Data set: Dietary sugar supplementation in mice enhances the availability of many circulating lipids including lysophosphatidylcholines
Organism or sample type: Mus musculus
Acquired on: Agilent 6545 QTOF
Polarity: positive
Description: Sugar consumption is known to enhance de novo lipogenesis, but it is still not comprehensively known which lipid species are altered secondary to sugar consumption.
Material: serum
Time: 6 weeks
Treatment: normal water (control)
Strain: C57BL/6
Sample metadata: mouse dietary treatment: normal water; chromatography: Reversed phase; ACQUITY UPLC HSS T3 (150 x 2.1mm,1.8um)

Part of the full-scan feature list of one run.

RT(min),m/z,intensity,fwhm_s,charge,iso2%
12.69,312.3,3.2e4,5,1,2
12.70,282.3,1.1e4,11,1,12
12.70,334.3,7.5e3,4,1,-
12.70,304.3,3.5e3,6,1,9
12.76,360.3,4.0e4,8,1,3
12.77,697.7,7.8e3,9,1,12
12.77,678.7,2.0e3,2,-,-
12.78,619.6,3.5e3,10,1,17
12.82,382.4,3.0e3,9,-,-
12.82,240.2,2.3e3,7,-,-
12.83,338.3,8.9e5,7,1,2
12.83,675.7,4.4e5,6,1,9
12.83,303.3,2.6e3,6,1,-
12.83,198.2,2.5e3,7,1,-
12.84,321.3,1.1e4,7,1,3
12.84,254.2,2.5e3,7,1,-
12.84,226.2,2.2e3,8,-,-
12.84,184.2,2.2e3,7,-,-
12.84,268.3,2.1e3,7,1,-
12.85,212.2,3.0e3,6,1,-
12.85,156.1,2.4e3,7,-,-
12.85,170.2,2.2e3,7,-,-
12.86,242.9,2.2e3,249,-,-
13.21,338.3,2.5e5,7,1,2
13.21,675.7,6.8e4,5,1,7
13.21,360.3,6.2e3,7,1,-
13.21,321.3,3.0e3,7,1,-
13.21,697.7,2.3e3,6,1,-
13.29,642.4,3.8e3,5,1,-
13.30,712.5,3.3e3,5,1,10
14.18,806.5,2.2e3,5,1,-
14.19,801.6,1.5e4,5,1,12
14.19,822.5,8.6e3,6,1,20
14.20,828.6,2.1e3,5,-,-
14.80,679.7,9.1e3,4,1,10
14.81,340.4,7.8e4,6,1,2
14.83,705.7,3.4e3,5,1,13
14.85,366.4,1.7e4,5,1,4
14.89,568.5,3.8e3,6,1,10
14.96,429.4,2.9e3,6,1,-
14.97,740.5,2.6e3,7,1,15
14.97,670.5,2.3e3,6,1,-
15.18,366.4,4.4e3,6,1,-
15.18,756.6,3.1e3,16,1,-
15.27,780.6,1.2e4,8,1,11
15.28,806.6,4.5e3,9,1,15
15.39,318.3,1.9e3,7,1,-
15.50,782.6,6.5e3,8,1,13
15.76,703.6,6.8e3,7,1,11
15.76,725.6,2.0e3,7,1,-
15.80,913.5,2.5e3,9,1,-
15.81,844.5,4.6e3,8,1,-
15.82,896.5,3.8e3,9,1,-
15.82,806.6,4.2e5,7,1,11
15.82,828.6,7.4e4,7,1,8
15.82,1004.5,2.1e3,10,1,-
15.84,829.1,2.8e3,7,1,-
15.92,832.6,5.8e3,2,-,-
15.99,854.6,3.1e3,9,1,-
16.01,832.6,1.7e4,6,-,-
16.09,931.5,2.4e3,8,1,-
16.10,832.6,2.3e4,5,1,10
16.11,909.5,2.3e4,6,1,10
16.11,732.6,4.0e3,6,1,11
16.13,904.6,4.5e4,5,1,11
16.13,627.5,3.8e4,5,1,8
16.13,887.6,2.4e4,5,1,11
16.13,974.7,2.5e3,5,1,20
16.14,805.6,4.5e3,2,-,-
16.16,782.6,7.3e5,7,1,10
16.16,764.5,4.9e3,6,1,22
16.16,1564.1,2.9e3,4,1,-
16.18,808.6,5.2e3,7,-,-
16.18,840.6,2.0e3,6,1,20
16.21,804.6,5.4e4,5,1,-
16.22,820.5,3.0e3,6,1,19
16.22,872.5,2.4e3,6,1,15
16.31,830.6,4.5e3,9,1,-
16.33,722.6,3.6e3,5,1,13
16.34,808.6,3.8e4,8,1,9
16.34,761.6,6.9e3,2,-,-
16.36,700.6,2.1e3,5,1,-
16.38,758.6,8.6e5,4,1,10
16.38,1516.1,5.4e3,5,1,-
16.38,1538.1,3.1e3,6,1,-
16.38,956.5,2.2e3,10,1,-
16.38,797.5,2.2e3,11,1,13
16.39,780.6,9.5e4,9,1,-
16.39,848.5,6.0e3,11,1,10
16.39,1159.8,2.4e3,6,1,-
16.42,781.1,4.9e3,8,-,-
16.43,796.5,4.7e3,11,-,-
16.43,865.5,2.9e3,13,1,-
16.51,784.6,3.7e4,3,-,-
16.53,820.6,2.4e3,4,-,-
16.57,740.5,5.5e3,4,1,12
16.57,790.6,2.0e3,13,-,-
16.58,820.6,4.3e3,5,1,19
16.58,724.5,2.3e3,5,1,18
16.59,784.6,2.1e5,6,1,8
16.59,780.6,5.7e4,7,-,-
16.59,806.6,4.6e4,6,1,-
16.59,804.6,3.5e3,7,1,-
16.60,782.6,2.2e4,7,1,-
16.60,698.6,2.3e3,7,1,19
16.60,597.5,1.5e4,5,1,7
16.60,651.6,1.4e4,7,1,8
16.60,282.3,8.3e3,12,1,-
16.60,370.4,4.9e3,9,1,-
16.60,834.6,2.7e3,8,1,23
16.61,684.6,6.3e3,7,1,10
16.61,889.6,2.3e3,5,1,17
16.62,369.4,1.9e4,8,1,4
16.62,368.4,1.2e4,5,1,4
16.62,677.6,5.0e3,7,1,12
16.62,911.6,4.3e3,5,1,20
16.62,629.6,3.8e3,5,1,-
16.62,390.4,3.1e3,4,1,-
16.62,906.6,3.1e3,6,1,15
16.62,177.0,1.9e3,10,-,-
16.63,810.6,7.4e3,3,-,-
16.64,283.3,1.9e3,3,-,-
16.65,808.6,9.9e4,6,1,9
16.65,830.6,1.6e4,5,1,15
16.65,796.6,2.0e3,6,1,16
16.66,792.6,1.1e4,5,1,12
16.66,766.5,9.2e3,5,1,11
16.66,429.4,4.6e3,6,1,-
16.67,814.6,3.1e3,5,1,-
16.69,716.5,6.0e3,5,1,12
16.84,748.5,1.0e4,6,1,11
16.84,770.5,4.1e3,6,1,-
16.84,766.6,1.9e3,5,1,-
17.05,750.5,4.5e3,5,1,14
17.06,256.3,5.8e3,9,1,-
17.07,1194.8,4.2e3,5,1,-
17.07,338.3,3.5e3,8,1,-
17.07,429.4,2.3e3,8,1,-
17.08,282.3,3.9e4,8,1,6
17.08,768.6,1.5e4,7,1,-
17.08,772.6,1.5e4,7,1,12
17.08,784.6,6.3e3,9,-,-
17.08,592.6,2.6e3,5,1,20
17.09,280.3,4.7e3,8,1,-
17.10,758.6,8.7e3,9,1,-
17.10,785.6,2.8e3,9,-,-
17.10,782.6,2.0e3,10,1,-
17.13,810.6,3.6e3,8,1,18
17.13,834.6,5.8e5,6,1,13
17.13,856.6,4.5e4,6,1,11
17.14,794.6,1.0e4,6,1,12
17.14,731.6,2.4e3,5,1,-
17.14,385.3,2.3e3,5,1,-
17.16,924.6,2.2e3,8,1,17
17.18,734.6,7.5e3,9,1,9
17.18,724.5,3.2e3,7,-,-
17.22,656.5,2.8e3,6,-,-
17.23,661.5,2.7e3,5,1,-
17.39,782.6,1.4e4,8,1,-
17.41,760.6,7.8e4,9,1,7
17.43,792.6,2.6e3,6,1,-
17.43,850.6,2.1e3,11,-,-
17.44,917.6,2.4e3,8,1,18
17.46,900.6,3.3e3,8,-,-
17.48,848.6,3.4e3,8,-,-
17.48,833.1,2.5e3,6,1,-
17.49,832.6,6.0e4,4,1,-
17.50,810.6,3.3e5,8,1,10
17.52,1504.9,2.3e3,6,1,-
17.53,1482.9,2.5e3,5,1,-
17.54,836.6,6.1e3,8,1,13
17.54,445.4,2.6e3,6,1,-
17.56,1456.9,1.9e3,6,1,-
17.58,1478.9,2.2e3,6,1,-
17.60,788.6,8.2e3,2,-,-
17.66,788.6,3.5e4,3,-,-
17.68,786.6,3.9e5,8,1,10
17.68,824.6,3.4e3,10,1,21
17.68,809.1,3.3e3,7,1,-
17.68,682.5,2.6e3,5,1,14
17.69,808.6,7.0e4,9,1,-
17.69,876.6,5.5e3,9,1,17
17.69,687.5,2.4e3,7,1,-
17.72,893.6,3.0e3,14,-,-
17.77,768.6,4.9e3,6,1,13
17.78,790.5,2.0e3,6,1,17
17.86,605.3,1.2e5,5,1,4
17.95,744.6,2.0e3,4,-,-
17.98,813.6,4.3e3,9,-,-
18.00,834.6,2.5e3,10,1,-
18.01,812.6,9.3e3,9,-,-
18.01,764.6,2.0e3,11,-,-
18.04,663.5,3.3e3,11,1,-
18.06,776.6,1.1e4,5,1,-
18.06,798.5,4.6e3,6,1,12
18.06,650.6,2.0e3,5,1,15
18.25,800.6,3.6e3,6,1,14
18.25,778.6,9.0e3,5,1,13
18.29,639.5,5.7e3,5,1,9
18.29,634.5,2.1e3,3,1,22
